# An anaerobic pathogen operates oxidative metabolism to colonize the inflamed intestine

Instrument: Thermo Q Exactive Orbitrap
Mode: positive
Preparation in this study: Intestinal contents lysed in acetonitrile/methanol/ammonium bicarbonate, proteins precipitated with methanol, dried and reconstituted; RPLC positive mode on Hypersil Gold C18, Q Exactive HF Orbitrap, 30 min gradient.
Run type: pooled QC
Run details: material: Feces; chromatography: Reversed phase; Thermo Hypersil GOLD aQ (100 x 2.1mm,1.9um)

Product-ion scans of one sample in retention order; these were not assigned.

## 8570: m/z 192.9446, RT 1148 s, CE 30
BEGIN PEAKS
107.9668  100
137.0965  8
151.1118  3
151.9494  3
109.1011  3
180.1132  2
END PEAKS

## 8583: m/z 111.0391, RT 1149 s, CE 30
BEGIN PEAKS
88.0047  100
78.9993  24
97.0097  14
END PEAKS

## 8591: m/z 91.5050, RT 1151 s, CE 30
BEGIN PEAKS
89.0023  100
52.0185  68
79.9970  19
59.9306  7
END PEAKS

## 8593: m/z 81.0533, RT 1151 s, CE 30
BEGIN PEAKS
81.0533  100
56.9651  71
54.0342  17
79.0181  3
79.0544  3
70.0125  2
END PEAKS

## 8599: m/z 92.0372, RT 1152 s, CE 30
BEGIN PEAKS
52.0186  100
89.0024  71
79.9971  18
92.0373  15
59.9306  14
90.0010  8
65.0260  8
END PEAKS

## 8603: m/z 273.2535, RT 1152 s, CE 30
BEGIN PEAKS
208.1932  100
228.1969  87
84.9602  30
198.2354  24
END PEAKS

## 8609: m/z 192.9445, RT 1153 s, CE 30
BEGIN PEAKS
107.9669  100
137.0968  9
107.0860  3
151.9501  3
175.1476  3
95.0862  3
93.0694  2
END PEAKS

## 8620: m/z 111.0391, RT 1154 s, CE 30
BEGIN PEAKS
88.0047  100
78.9993  21
97.0098  14
END PEAKS

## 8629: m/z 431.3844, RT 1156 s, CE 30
BEGIN PEAKS
107.9668  100
228.1958  49
81.0707  45
173.1321  34
95.0859  33
83.0860  32
248.8826  31
87.0869  30
163.9223  28
182.0531  27
END PEAKS

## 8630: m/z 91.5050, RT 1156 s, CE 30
BEGIN PEAKS
89.0024  100
52.0186  59
79.9970  20
59.9304  8
END PEAKS

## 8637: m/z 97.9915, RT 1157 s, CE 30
BEGIN PEAKS
81.0706  100
56.9652  46
END PEAKS

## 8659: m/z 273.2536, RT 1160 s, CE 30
BEGIN PEAKS
228.1957  100
95.0853  46
90.9762  36
89.8609  33
END PEAKS

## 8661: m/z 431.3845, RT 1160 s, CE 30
BEGIN PEAKS
107.9670  100
95.0860  72
81.0702  63
149.1335  45
173.1336  44
125.0440  42
163.1479  40
381.7489  37
403.7220  35
205.1808  35
END PEAKS

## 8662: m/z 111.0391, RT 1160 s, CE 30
BEGIN PEAKS
88.0047  100
78.9993  20
97.0099  14
END PEAKS

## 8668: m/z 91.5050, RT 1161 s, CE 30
BEGIN PEAKS
89.0024  100
52.0186  57
79.9968  17
59.9305  10
88.0044  6
END PEAKS

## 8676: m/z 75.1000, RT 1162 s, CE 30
BEGIN PEAKS
75.0999  100
75.0636  4
75.0555  2
END PEAKS

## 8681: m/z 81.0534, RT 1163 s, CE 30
BEGIN PEAKS
81.0533  100
56.9651  56
54.0342  17
70.0126  3
79.0182  3
79.0546  2
END PEAKS

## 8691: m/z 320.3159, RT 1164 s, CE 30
BEGIN PEAKS
89.0604  100
107.9672  85
211.6863  85
92.7479  63
261.6187  55
239.5978  53
153.7814  51
135.5586  51
67.8973  48
69.5963  47
100.8057  47
60.4215  47
81.7360  44
53.6045  44
END PEAKS

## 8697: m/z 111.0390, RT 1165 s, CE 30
BEGIN PEAKS
88.0047  100
78.9993  20
97.0097  13
END PEAKS

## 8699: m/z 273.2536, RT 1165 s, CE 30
BEGIN PEAKS
228.1965  100
147.1174  31
156.9576  29
60.9115  22
END PEAKS

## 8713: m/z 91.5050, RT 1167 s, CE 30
BEGIN PEAKS
89.0023  100
52.0186  57
79.9971  21
59.9306  13
88.0048  6
86.9065  5
70.9915  5
END PEAKS

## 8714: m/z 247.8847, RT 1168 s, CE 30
BEGIN PEAKS
107.9669  100
162.9066  13
124.7313  6
END PEAKS

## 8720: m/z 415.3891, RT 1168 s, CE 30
BEGIN PEAKS
107.9666  100
119.0854  84
336.3250  45
80.9483  39
224.2005  32
END PEAKS

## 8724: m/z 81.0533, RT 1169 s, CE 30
BEGIN PEAKS
81.0533  100
56.9651  65
54.0342  19
70.0127  3
79.0185  3
79.0545  2
END PEAKS

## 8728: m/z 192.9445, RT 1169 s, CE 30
BEGIN PEAKS
107.9669  100
137.0964  6
151.9503  4
175.1496  3
63.0760  3
119.0856  3
126.9554  2
END PEAKS

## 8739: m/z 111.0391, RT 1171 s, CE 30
BEGIN PEAKS
88.0047  100
78.9993  23
97.0098  17
END PEAKS

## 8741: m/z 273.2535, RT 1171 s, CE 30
BEGIN PEAKS
228.1968  100
115.9706  28
159.9684  23
END PEAKS

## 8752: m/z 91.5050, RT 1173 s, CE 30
BEGIN PEAKS
89.0023  100
52.0186  52
79.9968  20
59.9304  13
88.0045  5
END PEAKS

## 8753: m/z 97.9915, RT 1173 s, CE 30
BEGIN PEAKS
81.0705  100
56.9651  44
56.0496  9
END PEAKS

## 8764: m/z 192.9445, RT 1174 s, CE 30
BEGIN PEAKS
107.9669  100
137.0965  8
175.1483  6
135.1174  2
END PEAKS

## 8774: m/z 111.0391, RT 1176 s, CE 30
BEGIN PEAKS
88.0047  100
78.9992  20
97.0098  14
END PEAKS

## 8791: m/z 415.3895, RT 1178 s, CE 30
BEGIN PEAKS
107.9669  100
336.3259  84
119.0857  68
319.2968  36
214.9410  35
69.0701  34
282.8924  34
191.8188  28
117.8700  25
END PEAKS

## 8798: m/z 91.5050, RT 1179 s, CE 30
BEGIN PEAKS
89.0024  100
52.0186  64
79.9969  24
59.9306  9
66.0215  6
65.0264  5
END PEAKS

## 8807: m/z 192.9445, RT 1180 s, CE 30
BEGIN PEAKS
107.9669  100
137.0964  10
175.1482  4
END PEAKS

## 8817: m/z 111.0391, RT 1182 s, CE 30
BEGIN PEAKS
88.0047  100
78.9993  18
97.0098  13
END PEAKS

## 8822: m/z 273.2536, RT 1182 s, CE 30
BEGIN PEAKS
228.1958  100
209.9903  61
76.4958  24
186.6043  22
76.1189  22
105.6681  20
END PEAKS

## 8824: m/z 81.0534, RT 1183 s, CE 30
BEGIN PEAKS
81.0533  100
56.9651  56
54.0342  21
70.0125  3
79.0546  3
79.0183  2
53.0388  1
74.8839  1
END PEAKS

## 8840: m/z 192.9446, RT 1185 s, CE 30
BEGIN PEAKS
107.9669  100
137.0965  8
135.1165  4
175.1491  4
151.9499  3
59.0497  3
81.0705  3
109.1011  3
53.0142  2
END PEAKS

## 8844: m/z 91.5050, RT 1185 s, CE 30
BEGIN PEAKS
89.0023  100
52.0186  67
79.9970  17
88.0047  12
59.9306  10
END PEAKS

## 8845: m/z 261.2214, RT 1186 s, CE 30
BEGIN PEAKS
261.2214  100
107.9668  35
243.2112  6
215.8764  3
END PEAKS
